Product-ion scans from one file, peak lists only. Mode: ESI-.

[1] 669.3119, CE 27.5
57.033[8%]
59.013[26%]
61.987[5%]
71.012[24%]
85.028[9%]
87.007[4%]
89.023[11%]
95.049[4%]
97.065[16%]
99.008[4%]
101.023[12%]
109.028[4%]
113.023[12%]
123.080[9%]
125.096[100%]
136.052[5%]
137.023[5%]
151.075[5%]
157.085[5%]
162.067[6%]
165.091[7%]
171.102[7%]
187.097[87%]
207.102[7%]
209.117[21%]
223.096[4%]
223.133[8%]
225.114[10%]
235.134[8%]
253.092[10%]
263.128[22%]
405.176[7%]
423.187[41%]
609.374[5%]
651.302[7%]
669.304[42%]

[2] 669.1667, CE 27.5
88.987[6%]
123.008[5%]
124.016[11%]
125.023[47%]
137.023[5%]
149.995[21%]
168.005[54%]
169.013[7%]
269.045[25%]
313.056[7%]
331.067[100%]
332.071[6%]
399.057[26%]
669.166[19%]

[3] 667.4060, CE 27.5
171.102[100%]
172.105[4%]
253.093[5%]
277.217[48%]
278.221[4%]

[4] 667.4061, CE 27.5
171.102[90%]
253.093[7%]
277.217[100%]
278.220[7%]

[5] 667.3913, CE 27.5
55.018[3%]
57.033[3%]
58.005[2%]
59.012[43%]
71.012[41%]
72.992[4%]
73.028[9%]
83.013[7%]
85.028[15%]
87.008[3%]
89.023[20%]
95.013[3%]
99.007[4%]
101.023[27%]
111.007[3%]
113.023[14%]
119.034[7%]
125.023[2%]
153.018[2%]
159.029[2%]
161.045[4%]
179.056[2%]
285.040[3%]
487.329[3%]
505.338[17%]
506.342[2%]
667.391[100%]

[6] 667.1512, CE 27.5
60.992[16%]
88.987[100%]

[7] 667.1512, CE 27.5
60.992[16%]
88.987[100%]

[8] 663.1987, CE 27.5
59.012[5%]
71.012[10%]
73.028[9%]
85.028[26%]
87.007[100%]
95.012[4%]
97.028[20%]
103.039[12%]
113.023[9%]
115.002[9%]
157.013[7%]
175.024[63%]
191.055[5%]
217.035[19%]
303.072[36%]
321.083[22%]

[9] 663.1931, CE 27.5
59.012[21%]
71.012[12%]
85.028[6%]
93.033[4%]
96.959[6%]
101.023[5%]
113.023[6%]
117.033[4%]
134.036[73%]
137.023[7%]
149.060[8%]
160.016[10%]
175.039[11%]
193.050[100%]
194.054[5%]
205.050[5%]

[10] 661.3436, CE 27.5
59.012[15%]
171.102[100%]
172.105[5%]
183.138[5%]
211.133[83%]
212.136[4%]
253.092[6%]
407.191[5%]
447.223[4%]

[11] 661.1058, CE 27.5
96.959[100%]

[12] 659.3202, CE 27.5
59.013[6%]
61.987[8%]
71.013[11%]
78.958[26%]
78.985[8%]
79.956[9%]
80.964[77%]
87.007[5%]
94.979[19%]
122.975[5%]
125.023[6%]
148.990[7%]
152.985[6%]
152.995[9%]
164.985[11%]
171.005[5%]
211.134[6%]
225.007[20%]
277.216[4%]
299.045[18%]
577.268[100%]
578.273[14%]
623.344[5%]

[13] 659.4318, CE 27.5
59.013[100%]
78.958[4%]

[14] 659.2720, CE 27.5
71.012[8%]
78.958[7%]
78.985[6%]
79.956[9%]
80.964[58%]
94.980[12%]
134.975[4%]
148.991[5%]
152.984[4%]
164.986[11%]
225.007[17%]
299.044[13%]
577.268[100%]
578.272[16%]

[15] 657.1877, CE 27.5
108.020[84%]
109.028[27%]
152.010[67%]
153.018[22%]
315.072[100%]
316.074[6%]

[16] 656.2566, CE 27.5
61.987[100%]
135.044[5%]
151.003[7%]
285.040[5%]

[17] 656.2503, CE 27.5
59.013[1%]
78.958[4%]
79.956[1%]
80.964[3%]
115.920[2%]
116.927[3%]
117.927[1%]
152.994[2%]
211.134[1%]
225.111[1%]
373.094[2%]
489.075[1%]
555.285[2%]
573.167[2%]
641.241[1%]
656.250[100%]

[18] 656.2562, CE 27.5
61.987[100%]
259.061[4%]
593.260[5%]

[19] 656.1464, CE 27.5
151.003[5%]
284.033[14%]
285.040[100%]
286.044[8%]
593.151[64%]
594.153[9%]

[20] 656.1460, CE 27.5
151.002[5%]
284.032[12%]
285.040[100%]
286.044[8%]
593.150[52%]
594.153[9%]

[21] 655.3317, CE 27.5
59.012[100%]
61.987[7%]
78.958[5%]
141.016[66%]
207.101[7%]
209.117[5%]
211.133[15%]
225.113[5%]
275.062[5%]
535.275[6%]
655.329[7%]

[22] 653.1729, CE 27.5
59.012[5%]
91.018[13%]
108.020[13%]
109.028[9%]
123.008[5%]
133.050[6%]
135.008[14%]
152.010[15%]
153.018[10%]
243.066[100%]
244.069[8%]
447.129[27%]

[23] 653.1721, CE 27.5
59.012[5%]
71.013[7%]
85.028[5%]
89.023[10%]
108.020[69%]
109.028[39%]
123.008[14%]
124.016[7%]
125.023[21%]
133.050[7%]
137.023[5%]
149.023[5%]
149.995[10%]
152.010[76%]
153.018[42%]
163.039[4%]
167.033[4%]
168.006[23%]
169.013[5%]
177.019[27%]
313.056[6%]
315.072[100%]
316.074[6%]
339.072[44%]
357.082[13%]
383.062[40%]
401.072[20%]
429.103[5%]
447.114[56%]
448.116[5%]
653.169[28%]

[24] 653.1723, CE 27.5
57.033[5%]
59.013[17%]
71.013[17%]
85.028[17%]
87.008[7%]
89.023[5%]
91.018[12%]
95.013[5%]
107.013[5%]
108.021[16%]
109.028[10%]
111.008[5%]
111.080[6%]
113.023[21%]
123.008[7%]
125.023[5%]
135.008[14%]
137.024[7%]
151.003[12%]
152.010[19%]
153.018[20%]
165.128[51%]
183.138[29%]
227.129[8%]
243.066[100%]
244.070[7%]
269.046[6%]
281.088[13%]
285.040[5%]
405.119[37%]
473.202[27%]
491.213[63%]
492.216[5%]
503.142[6%]
533.144[5%]
653.163[9%]

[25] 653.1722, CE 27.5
59.013[5%]
71.013[6%]
89.023[16%]
95.013[4%]
123.008[22%]
124.016[13%]
125.023[37%]
133.050[15%]
137.024[5%]
149.023[8%]
149.995[19%]
152.010[5%]
164.047[4%]
167.034[6%]
168.005[43%]
169.013[8%]
269.066[6%]
313.056[11%]
429.103[9%]
447.114[100%]
448.118[10%]
653.171[26%]

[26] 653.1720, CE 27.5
91.018[35%]
109.028[26%]
135.008[100%]
137.023[4%]
153.018[86%]
243.065[5%]
297.061[46%]
339.072[47%]
340.073[5%]
405.118[15%]
447.130[14%]

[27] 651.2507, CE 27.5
59.012[29%]
71.012[21%]
72.992[4%]
75.007[10%]
85.028[22%]
87.007[9%]
89.023[9%]
95.012[4%]
96.959[9%]
98.955[5%]
99.007[7%]
113.023[34%]
223.061[4%]
249.061[8%]
267.072[100%]
268.075[4%]
291.072[9%]
335.061[19%]
651.243[12%]

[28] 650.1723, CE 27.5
59.013[6%]
83.013[6%]
85.028[6%]
93.033[5%]
109.028[7%]
125.023[11%]
135.044[6%]
137.023[5%]
161.023[7%]
175.041[5%]
177.019[5%]
177.041[6%]
179.034[6%]
191.035[5%]
191.055[12%]
205.036[8%]
209.046[6%]
283.059[5%]
297.078[5%]
298.046[6%]
331.067[7%]
353.065[16%]
368.101[15%]
369.060[7%]
383.077[11%]
392.075[7%]
410.085[10%]
440.097[12%]
473.110[7%]
488.142[6%]
489.100[8%]
512.121[5%]
530.130[24%]
593.151[21%]
632.161[9%]
650.172[100%]

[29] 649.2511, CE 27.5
59.012[16%]
71.012[17%]
85.027[8%]
89.022[12%]
101.022[14%]
113.023[9%]
119.049[5%]
149.023[10%]
163.039[5%]
164.047[7%]
175.003[7%]
176.011[4%]
190.026[18%]
191.032[4%]
205.050[19%]
223.061[5%]
443.192[100%]
444.195[9%]
649.251[19%]

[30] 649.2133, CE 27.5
59.012[8%]
121.028[11%]
149.023[65%]
164.047[52%]
175.003[5%]
179.070[6%]
190.026[10%]
205.050[12%]
223.061[100%]
224.064[5%]

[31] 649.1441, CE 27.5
96.959[100%]
284.032[4%]
299.056[4%]

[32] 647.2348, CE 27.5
59.013[26%]
71.013[15%]
85.028[7%]
89.023[6%]
96.959[4%]
101.023[7%]
109.028[5%]
113.023[8%]
117.033[5%]
132.021[26%]
133.028[5%]
134.036[63%]
135.043[4%]
137.023[5%]
149.060[10%]
151.003[8%]
160.016[93%]
161.021[5%]
175.039[100%]
176.043[4%]
190.027[4%]
193.050[100%]
194.054[5%]
201.113[10%]
205.050[4%]
209.118[10%]
339.120[10%]
345.061[5%]
603.244[63%]
604.247[11%]

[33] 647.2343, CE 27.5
59.012[20%]
71.013[13%]
83.049[5%]
85.028[8%]
89.023[8%]
93.033[5%]
101.023[10%]
113.023[8%]
117.033[4%]
127.112[6%]
132.021[8%]
134.036[49%]
160.016[39%]
175.039[47%]
191.055[5%]
193.050[54%]
201.113[100%]
209.118[92%]
227.129[11%]
235.082[4%]
253.092[20%]
603.244[38%]
604.247[5%]

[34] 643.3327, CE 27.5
59.013[6%]
71.012[4%]
83.049[5%]
169.122[6%]
197.117[100%]
198.121[5%]
209.118[89%]
210.121[4%]
227.128[14%]
253.093[12%]

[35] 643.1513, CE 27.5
81.033[25%]
83.012[28%]
93.033[29%]
109.028[30%]
123.044[47%]
125.024[45%]
137.023[37%]
149.023[30%]
153.019[32%]
167.034[52%]
177.018[38%]
179.034[48%]
191.034[43%]
193.013[27%]
195.029[41%]
207.029[41%]
209.045[77%]
219.029[51%]
235.024[53%]
239.055[35%]
249.040[31%]
265.035[25%]
297.076[27%]
353.065[44%]
369.061[27%]
385.057[31%]
449.125[25%]
487.110[47%]
493.099[34%]
505.099[67%]
506.107[42%]
593.151[90%]
609.143[51%]
625.140[25%]
626.146[25%]
643.148[100%]

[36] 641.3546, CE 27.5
183.138[7%]
211.133[100%]
212.137[5%]
447.224[5%]

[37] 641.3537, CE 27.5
183.138[6%]
211.133[100%]
212.137[6%]
253.092[5%]
447.223[5%]

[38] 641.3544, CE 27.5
183.138[7%]
211.133[100%]
212.137[6%]
447.224[4%]

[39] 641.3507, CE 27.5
59.012[6%]
71.012[8%]
95.049[32%]
103.919[12%]
104.927[9%]
162.838[4%]
183.138[7%]
209.117[5%]
211.133[100%]
212.135[5%]
223.133[12%]
253.092[4%]
277.052[13%]
279.068[46%]
293.047[7%]
293.213[5%]
311.059[6%]
417.209[6%]
503.209[9%]
554.273[8%]
571.277[5%]
572.277[22%]
586.258[10%]
604.271[51%]
605.275[7%]
641.350[54%]

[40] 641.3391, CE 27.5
57.033[4%]
59.013[11%]
71.013[14%]
72.992[6%]
73.028[4%]
75.007[14%]
85.028[15%]
87.007[6%]
87.044[5%]
89.023[4%]
95.012[4%]
99.007[8%]
109.028[2%]
113.023[15%]
125.023[3%]
129.018[2%]
169.122[5%]
171.102[8%]
249.061[9%]
285.041[4%]
345.228[2%]
373.259[7%]
391.270[55%]
392.274[6%]
641.339[100%]

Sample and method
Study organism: Wisteria sinensis
Acquired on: Q Exactive
Data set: Reference metabolome of Wisteria sinensis, several tissues, redundant spectra removed
